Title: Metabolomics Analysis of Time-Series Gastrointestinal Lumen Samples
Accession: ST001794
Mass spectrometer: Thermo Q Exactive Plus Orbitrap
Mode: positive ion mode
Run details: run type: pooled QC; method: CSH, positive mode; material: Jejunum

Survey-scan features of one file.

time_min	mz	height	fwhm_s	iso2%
1.42	129.5785	3.2e5	6	-
1.42	672.4181	3.2e5	3	-
1.42	471.3799	3.0e5	3	-
1.42	198.1775	2.6e5	36	-
1.43	1044.6437	6.5e5	4	-
1.43	796.9761	4.7e5	4	-
1.43	1081.6458	4.7e5	5	-
1.43	799.9832	4.3e5	2	-
1.43	357.3010	3.5e5	3	-
1.43	129.5811	2.1e5	6	-
1.43	497.3786	1.2e6	4	-
1.43	1010.6498	1.1e6	2	-
1.43	478.3315	1.1e6	3	-
1.43	1258.3153	7.3e5	3	-
1.43	124.5843	5.8e5	3	-
1.43	1048.1530	5.2e5	4	-
1.44	515.3139	1.2e6	4	-
1.44	493.3029	9.2e5	4	-
1.44	1018.6372	9.1e5	2	-
1.44	499.4089	9.1e5	4	-
1.44	1509.4926	8.4e5	3	-
1.44	304.1794	5.8e5	4	-
1.44	526.3063	5.4e5	4	-
1.44	124.5870	4.1e5	4	-
1.44	518.8242	2.9e5	4	-
1.44	247.9216	2.9e5	2	-
1.44	368.2806	2.9e5	5	-
1.44	125.0003	2.7e5	4	-
1.45	599.4421	7.8e5	4	-
1.45	1002.6659	7.8e5	1	-
1.45	479.3347	5.8e5	3	-
1.45	1027.1683	5.4e5	4	-
1.45	1259.8198	5.1e5	2	-
1.45	247.9147	4.3e5	2	-
1.45	767.4954	2.8e5	4	-
1.45	830.9709	2.8e5	3	-
1.45	198.1806	2.7e5	2	-
1.45	1274.8358	2.6e5	3	-
1.46	1045.1445	5.0e5	4	-
1.46	130.5896	2.6e5	4	-
1.46	1026.6679	2.2e5	4	-
1.46	412.3082	1.6e5	7	-
1.46	499.3043	8.0e5	4	-
1.46	130.5869	4.1e5	4	-
1.47	580.2940	6.8e5	6	-
1.47	778.9988	4.1e5	2	-
1.48	535.3016	3.3e5	2	-
1.48	1082.6489	2.8e5	5	-
1.49	510.2767	2.9e5	2	-
1.49	508.3415	2.2e5	3	-
1.49	554.3957	2.1e5	3	-
1.50	1034.6564	2.6e5	2	-
1.50	576.2829	2.2e5	3	-
1.50	654.2996	2.1e5	4	-
1.50	716.2696	1.8e5	3	-
1.50	722.2873	1.6e5	2	-
1.51	342.3017	1.1e6	4	-
1.51	297.2437	1.0e6	4	-
1.51	214.1500	4.8e5	9	-
1.51	319.2259	1.9e5	2	-
1.52	214.0320	6.6e5	19	-
1.52	279.2330	6.2e5	3	-
1.52	562.3978	2.7e5	3	-
1.52	263.2380	2.2e5	2	-
1.52	572.3737	1.9e5	3	-
1.52	296.2597	1.5e5	8	-
1.53	355.2857	3.9e5	3	-
1.53	435.2734	1.4e5	3	-
1.53	196.1811	1.5e5	5	-
1.54	144.9827	2.1e5	11	-
1.55	400.3336	1.7e5	3	-
1.56	214.0354	3.9e5	6	-
1.56	356.9108	1.6e5	5	-
1.56	352.2472	1.4e5	3	-
1.57	375.3231	9.6e5	3	-
1.57	214.0809	8.3e5	8	-
1.57	448.2925	6.4e5	3	-
1.57	698.4346	6.4e5	3	-
1.57	703.3908	4.0e5	3	-
1.57	403.2341	3.3e5	3	-
1.57	425.2158	2.4e5	3	-
1.57	187.0582	1.6e5	8	-
1.57	421.2730	1.4e5	3	-
1.58	601.3369	1.7e5	3	-
1.58	583.3268	1.6e5	2	-
1.58	397.3076	1.6e5	2	-
1.59	602.2978	3.0e5	5	-
1.59	680.3147	2.5e5	4	-
1.59	522.1308	2.0e5	4	-
1.59	742.2852	1.7e5	3	-
1.59	180.1601	1.5e5	4	-
1.60	606.3107	3.5e5	3	-
1.60	130.8376	3.4e5	4	-
1.60	678.4810	2.8e5	3	-
1.60	522.5724	2.7e5	4	-
1.60	366.3385	2.2e5	2	-
1.60	130.8406	2.1e5	3	-
1.60	628.2937	1.8e5	2	-
1.60	260.1520	1.5e5	4	-
1.60	612.3269	1.1e6	4	-
1.60	130.5899	8.2e5	3	-
1.60	560.3132	7.4e5	3	-
1.60	139.1235	6.9e5	21	-
1.60	634.4547	6.4e5	4	-
1.60	411.3235	2.0e5	9	-
1.60	214.1095	2.0e5	6	-
1.60	125.9867	1.9e5	9	-
1.62	574.4337	2.8e5	3	-
1.62	410.3642	4.7e5	3	-
1.62	340.2859	4.0e5	3	-
1.62	471.3894	4.0e5	2	-
1.62	396.3488	3.5e5	4	-
1.62	371.3274	2.4e5	4	-
1.63	548.3731	1.0e6	3	-
1.63	639.4618	8.0e5	3	-
1.63	391.2263	6.4e5	4	-
1.63	125.5915	3.3e5	3	-
1.63	382.3331	2.3e5	3	-
1.64	347.1997	5.0e5	4	-
1.64	507.3311	4.6e5	3	-
1.64	428.3386	4.5e5	4	-
1.64	485.3491	3.4e5	2	-
1.64	142.0044	3.2e5	30	-
1.64	209.1181	2.5e5	3	-
1.64	125.5941	1.4e5	4	-
1.64	165.0916	1.0e6	3	-
1.64	384.3121	1.0e6	4	-
1.64	214.1024	7.7e5	14	-
1.64	528.4272	7.1e5	4	-
1.64	514.4118	3.5e5	3	-
1.64	542.4439	3.4e5	5	-
1.64	291.2332	2.7e5	2	-
1.64	247.2066	1.4e5	3	-
1.65	470.3855	1.0e6	5	-
1.65	147.0810	3.1e5	3	-
1.65	304.1808	3.1e5	4	-
1.65	435.2526	2.4e5	4	-
1.65	231.1103	1.5e5	4	-
1.66	480.3463	4.6e5	3	-
1.66	412.3437	2.8e5	4	-
1.66	365.2900	2.7e5	3	-
1.66	299.2594	2.2e5	1	-
1.68	526.3159	7.1e5	5	-
1.68	198.1775	2.6e5	23	-
1.69	214.0359	4.0e5	6	-
1.69	352.2472	2.2e5	3	-
1.69	214.1472	5.1e5	9	-
1.69	356.9106	2.2e5	8	-
1.69	172.1338	1.8e5	2	-
1.69	399.2524	1.6e5	2	-
1.70	325.2363	6.4e5	3	-
1.71	284.3324	7.5e5	3	-
1.71	482.3624	1.1e6	4	-
1.71	438.2996	4.5e5	4	-
1.71	295.1738	1.8e5	3	-
1.71	196.1806	1.5e5	14	-
1.71	457.2821	1.5e5	3	-
1.72	502.3420	3.6e5	3	-
1.73	214.0712	2.0e5	8	-
1.74	391.2260	4.8e5	3	-
1.74	214.1443	2.7e5	4	-
1.75	491.2941	2.0e5	4	-
1.75	278.8944	1.9e5	10	-
1.78	402.3594	6.4e5	3	-
1.79	441.3214	3.2e5	3	-
1.79	590.2983	2.0e5	4	-
1.79	304.3009	1.8e5	3	-
1.80	600.3272	7.0e5	4	-
1.80	127.5868	6.5e5	3	-
1.80	325.2362	5.8e5	4	-
1.80	594.3100	2.5e5	4	-
1.80	510.5700	1.6e5	5	-
1.81	369.3490	4.2e5	3	-
1.81	127.5898	4.2e5	3	-
1.81	548.3148	2.9e5	3	-
1.81	307.2281	2.6e5	4	-
1.81	1041.6898	2.3e5	2	-
1.81	668.3149	1.9e5	4	-
1.81	127.8376	1.7e5	3	-
1.82	346.2731	3.7e5	3	-
1.82	298.3480	3.1e5	3	-
1.82	477.3556	1.8e5	6	-
1.83	214.0306	4.3e5	4	-
1.83	506.3629	1.7e5	3	-
1.83	214.0809	8.0e5	18	-
1.85	214.1481	5.3e5	19	-
1.85	468.3105	5.3e5	4	-
1.85	560.4177	2.1e5	5	-
1.86	326.3794	9.4e5	3	-
1.86	516.3914	5.3e5	6	-
1.86	135.1021	4.8e5	4	-
1.86	411.3115	2.4e5	6	-
1.88	456.3701	8.4e5	6	4
1.88	368.3173	5.7e5	6	-
1.88	508.3783	4.7e5	4	-
1.88	351.2516	4.6e5	3	-
1.88	340.2858	4.6e5	6	-
1.88	345.2413	3.7e5	5	-
1.88	389.2679	3.3e5	6	-
1.88	500.3966	2.5e5	7	-
